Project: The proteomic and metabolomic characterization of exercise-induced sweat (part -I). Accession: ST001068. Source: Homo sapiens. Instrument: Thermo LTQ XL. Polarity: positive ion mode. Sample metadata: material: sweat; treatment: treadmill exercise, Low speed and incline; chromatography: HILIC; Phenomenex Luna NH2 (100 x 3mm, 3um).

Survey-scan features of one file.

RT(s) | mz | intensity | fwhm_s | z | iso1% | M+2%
3 | 86.096 | 1.2e5 | 2 | - | - | -
3 | 73.076 | 8.3e4 | 1 | - | - | -
4 | 87.091 | 1.2e5 | 7 | - | - | -
7 | 86.096 | 9.3e4 | 1 | - | - | -
12 | 86.096 | 1.1e5 | 2 | - | - | -
14 | 186.891 | 1.2e5 | 1 | - | - | -
18 | 90.055 | 1.2e5 | 4 | - | - | -
22 | 72.081 | 9.7e4 | 2 | - | - | -
25 | 87.091 | 1.3e5 | 4 | - | - | -
30 | 217.105 | 1.1e5 | 3 | - | - | -
34 | 480.423 | 1.2e5 | 1 | - | - | -
35 | 90.055 | 9.9e4 | 2 | - | - | -
38 | 90.054 | 8.6e4 | 1 | - | - | -
42 | 87.091 | 1.2e5 | 3 | - | - | -
45 | 409.155 | 9.8e4 | 1 | - | - | -
45 | 124.086 | 1.0e5 | 3 | - | - | -
46 | 146.980 | 1.2e5 | 3 | - | - | -
48 | 87.091 | 1.3e5 | 3 | - | - | -
49 | 300.290 | 1.3e5 | 3 | - | - | -
51 | 230.248 | 1.1e5 | 2 | - | - | -
52 | 195.122 | 1.2e5 | 2 | - | - | -
53 | 90.055 | 1.1e5 | 1 | - | - | -
53 | 81.987 | 1.2e5 | 2 | - | - | -
56 | 86.096 | 8.9e4 | 1 | - | - | -
57 | 90.054 | 9.3e4 | 2 | - | - | -
60 | 86.096 | 9.5e4 | 5 | - | - | -
61 | 87.092 | 9.6e4 | 1 | - | - | -
61 | 409.148 | 9.6e4 | 1 | - | - | -
64 | 186.883 | 1.3e5 | 2 | - | - | -
65 | 73.076 | 8.7e4 | 2 | - | - | -
69 | 86.096 | 9.4e4 | 3 | - | - | -
70 | 73.076 | 9.5e4 | 2 | - | - | -
71 | 186.884 | 1.3e5 | 2 | - | - | -
76 | 79.989 | 8.7e4 | 4 | - | - | -
79 | 195.123 | 9.6e4 | 1 | - | - | -
83 | 150.112 | 1.1e5 | 1 | - | - | -
84 | 186.896 | 1.1e5 | 2 | - | - | -
90 | 87.091 | 1.2e5 | 1 | - | - | -
91 | 195.123 | 1.3e5 | 13 | - | - | -
93 | 124.086 | 1.3e5 | 6 | - | - | -
96 | 124.086 | 1.1e5 | 5 | - | - | -
96 | 139.050 | 9.6e4 | 3 | - | - | -
98 | 73.076 | 1.0e5 | 2 | - | - | -
99 | 86.096 | 1.1e5 | 1 | - | - | -
100 | 139.050 | 1.2e5 | 2 | - | - | -
102 | 90.055 | 1.0e5 | 4 | - | - | -
103 | 186.866 | 1.2e5 | 1 | - | - | -
103 | 75.100 | 8.7e4 | 2 | - | - | -
112 | 124.086 | 1.3e5 | 5 | - | - | -
113 | 90.055 | 9.2e4 | 1 | - | - | -
113 | 73.076 | 8.4e4 | 1 | - | - | -
120 | 124.086 | 1.3e5 | 5 | - | - | -
120 | 90.055 | 1.1e5 | 3 | - | - | -
120 | 72.081 | 8.8e4 | 1 | - | - | -
121 | 87.091 | 1.3e5 | 5 | - | - | -
126 | 87.091 | 1.1e5 | 2 | - | - | -
127 | 409.148 | 1.2e5 | 3 | - | - | -
128 | 90.055 | 1.3e5 | 3 | - | - | -
129 | 87.091 | 1.3e5 | 4 | - | - | -
130 | 217.104 | 1.2e5 | 1 | - | - | -
131 | 124.087 | 1.3e5 | 1 | - | - | -
132 | 73.076 | 1.1e5 | 2 | - | - | -
133 | 409.150 | 1.1e5 | 1 | - | - | -
133 | 90.055 | 1.3e5 | 3 | - | - | -
133 | 87.091 | 1.3e5 | 9 | - | - | -
133 | 86.096 | 9.5e4 | 1 | - | - | -
134 | 186.861 | 1.2e5 | 2 | - | - | -
134 | 124.087 | 1.1e5 | 3 | - | - | -
135 | 90.091 | 9.3e4 | 3 | - | - | -
137 | 90.054 | 1.3e5 | 2 | - | - | -
138 | 90.091 | 1.2e5 | 2 | - | - | -
140 | 90.055 | 1.3e5 | 1 | - | - | -
141 | 90.091 | 1.1e5 | 5 | - | - | -
147 | 124.087 | 1.2e5 | 3 | - | - | -
150 | 90.055 | 9.9e4 | 2 | - | - | -
151 | 61.039 | 1.2e5 | 1 | - | - | -
152 | 90.054 | 8.3e4 | 1 | - | - | -
153 | 83.060 | 9.9e4 | 1 | - | - | -
153 | 124.086 | 1.2e5 | 2 | - | - | -
159 | 124.087 | 1.3e5 | 3 | - | - | -
162 | 217.105 | 1.3e5 | 3 | - | - | -
162 | 90.091 | 1.1e5 | 2 | - | - | -
163 | 90.055 | 1.2e5 | 1 | - | - | -
163 | 87.091 | 1.0e5 | 2 | - | - | -
167 | 87.091 | 1.0e5 | 1 | - | - | -
168 | 73.076 | 8.2e4 | 2 | - | - | -
169 | 90.055 | 1.0e5 | 4 | - | - | -
169 | 61.039 | 9.0e4 | 2 | - | - | -
178 | 195.123 | 1.1e5 | 2 | - | - | -
191 | 73.076 | 9.2e4 | 4 | - | - | -
191 | 86.096 | 1.0e5 | 1 | - | - | -
192 | 124.086 | 1.1e5 | 5 | - | - | -
193 | 90.055 | 1.0e5 | 3 | - | - | -
194 | 86.096 | 9.6e4 | 1 | - | - | -
194 | 75.100 | 9.0e4 | 1 | - | - | -
194 | 83.060 | 7.5e4 | 1 | - | - | -
194 | 409.151 | 1.3e5 | 1 | - | - | -
196 | 86.096 | 9.5e4 | 4 | - | - | -
197 | 87.091 | 1.0e5 | 1 | - | - | -
199 | 427.159 | 1.3e5 | 1 | - | - | -
201 | 124.086 | 1.0e5 | 2 | - | - | -
203 | 90.055 | 1.0e5 | 2 | - | - | -
203 | 92.110 | 1.1e5 | 3 | - | - | -
204 | 186.866 | 1.2e5 | 2 | - | - | -
204 | 195.123 | 1.1e5 | 2 | - | - | -
207 | 72.081 | 8.5e4 | 1 | - | - | -
207 | 74.060 | 1.3e5 | 8 | - | - | -
209 | 124.086 | 1.3e5 | 9 | - | - | -
209 | 217.104 | 1.1e5 | 1 | - | - | -
210 | 73.076 | 1.3e5 | 1 | - | - | -
212 | 86.096 | 1.2e5 | 3 | - | - | -
214 | 125.937 | 1.2e5 | 1 | - | - | -
217 | 188.070 | 1.3e5 | 6 | - | - | -
217 | 119.089 | 1.3e5 | 2 | - | - | -
219 | 195.123 | 9.1e4 | 1 | - | - | -
221 | 195.123 | 1.2e5 | 1 | - | - | -
222 | 87.092 | 9.9e4 | 2 | - | - | -
222 | 176.113 | 9.9e4 | 2 | - | - | -
222 | 86.096 | 1.0e5 | 2 | - | - | -
227 | 186.859 | 1.3e5 | 3 | - | - | -
229 | 90.054 | 1.1e5 | 2 | - | - | -
236 | 74.060 | 1.2e5 | 4 | - | - | -
240 | 90.055 | 9.2e4 | 1 | - | - | -
244 | 86.096 | 9.8e4 | 2 | - | - | -
245 | 186.879 | 1.3e5 | 1 | - | - | -
247 | 208.884 | 1.3e5 | 1 | - | - | -
257 | 191.104 | 1.0e5 | 1 | - | - | -
258 | 124.087 | 1.1e5 | 1 | - | - | -
260 | 124.087 | 1.3e5 | 3 | - | - | -
261 | 186.894 | 1.1e5 | 2 | - | - | -
264 | 124.087 | 1.0e5 | 1 | - | - | -
265 | 233.079 | 1.3e5 | 3 | - | - | -
274 | 86.096 | 1.0e5 | 2 | - | - | -
277 | 64.024 | 1.2e5 | 1 | - | - | -
286 | 124.100 | 1.3e5 | 4 | - | - | -
287 | 116.070 | 1.3e5 | 1 | - | - | -
290 | 115.087 | 1.3e5 | 2 | - | - | -
294 | 115.086 | 1.0e5 | 4 | - | - | -
299 | 64.020 | 1.1e5 | 1 | - | - | -
303 | 115.086 | 1.2e5 | 4 | - | - | -
304 | 90.091 | 1.1e5 | 1 | - | - | -
307 | 122.084 | 1.3e5 | 2 | - | - | -
307 | 195.122 | 1.1e5 | 2 | - | - | -
310 | 186.884 | 1.3e5 | 2 | - | - | -
311 | 90.091 | 1.1e5 | 3 | - | - | -
312 | 86.096 | 7.1e4 | 2 | - | - | -
314 | 115.086 | 1.3e5 | 2 | - | - | -
315 | 122.084 | 1.0e5 | 2 | - | - | -
315 | 90.091 | 1.3e5 | 5 | - | - | -
316 | 195.122 | 1.3e5 | 7 | - | - | -
316 | 86.096 | 9.2e4 | 2 | - | - | -
320 | 124.099 | 1.2e5 | 1 | - | - | -
320 | 72.080 | 1.0e5 | 3 | - | - | -
321 | 162.112 | 1.3e5 | 4 | - | - | -
321 | 75.099 | 1.0e5 | 2 | - | - | -
322 | 186.895 | 1.2e5 | 1 | - | - | -
327 | 124.086 | 7.9e4 | 1 | - | - | -
328 | 75.099 | 9.9e4 | 1 | - | - | -
331 | 124.099 | 9.3e4 | 2 | - | - | -
332 | 90.976 | 1.1e5 | 2 | - | - | -
332 | 86.096 | 1.1e5 | 1 | - | - | -
334 | 72.081 | 1.3e5 | 3 | - | - | -
335 | 186.860 | 1.1e5 | 1 | - | - | -
335 | 75.100 | 1.0e5 | 2 | - | - | -
336 | 226.951 | 1.2e5 | 3 | - | - | -
337 | 124.087 | 1.1e5 | 2 | - | - | -
337 | 73.076 | 1.0e5 | 1 | - | - | -
338 | 81.987 | 1.3e5 | 1 | - | - | -
341 | 73.076 | 1.1e5 | 2 | - | - | -
341 | 65.019 | 1.2e5 | 3 | - | - | -
344 | 81.988 | 1.1e5 | 4 | - | - | -
344 | 84.080 | 9.8e4 | 2 | - | - | -
345 | 65.019 | 1.2e5 | 1 | - | - | -
347 | 94.061 | 7.0e4 | 1 | - | - | -
347 | 81.987 | 1.2e5 | 1 | - | - | -
348 | 72.081 | 1.3e5 | 3 | - | - | -
349 | 124.086 | 1.1e5 | 3 | - | - | -
351 | 86.096 | 1.1e5 | 7 | - | - | -
353 | 90.055 | 1.1e5 | 2 | - | - | -
353 | 83.060 | 9.6e4 | 2 | - | - | -
353 | 65.019 | 9.3e4 | 1 | - | - | -
356 | 65.019 | 8.5e4 | 2 | - | - | -
356 | 124.086 | 1.4e5 | 4 | - | - | -
357 | 226.951 | 1.1e5 | 5 | - | - | -
358 | 86.096 | 1.0e5 | 1 | - | - | -
362 | 86.096 | 1.2e5 | 1 | - | - | -
363 | 90.055 | 1.3e5 | 6 | - | - | -
364 | 186.856 | 1.1e5 | 1 | - | - | -
365 | 81.988 | 9.0e4 | 2 | - | - | -
368 | 124.086 | 1.2e5 | 1 | - | - | -
370 | 84.080 | 1.2e5 | 1 | - | - | -
370 | 217.103 | 1.0e5 | 1 | - | - | -
371 | 86.096 | 9.1e4 | 1 | - | - | -
372 | 90.055 | 1.0e5 | 3 | - | - | -
373 | 73.076 | 1.1e5 | 1 | - | - | -
378 | 73.076 | 1.1e5 | 2 | - | - | -
379 | 90.055 | 1.3e5 | 4 | - | - | -
383 | 86.096 | 1.2e5 | 1 | - | - | -
384 | 90.055 | 1.3e5 | 4 | - | - | -
389 | 212.150 | 1.2e5 | 1 | - | - | -
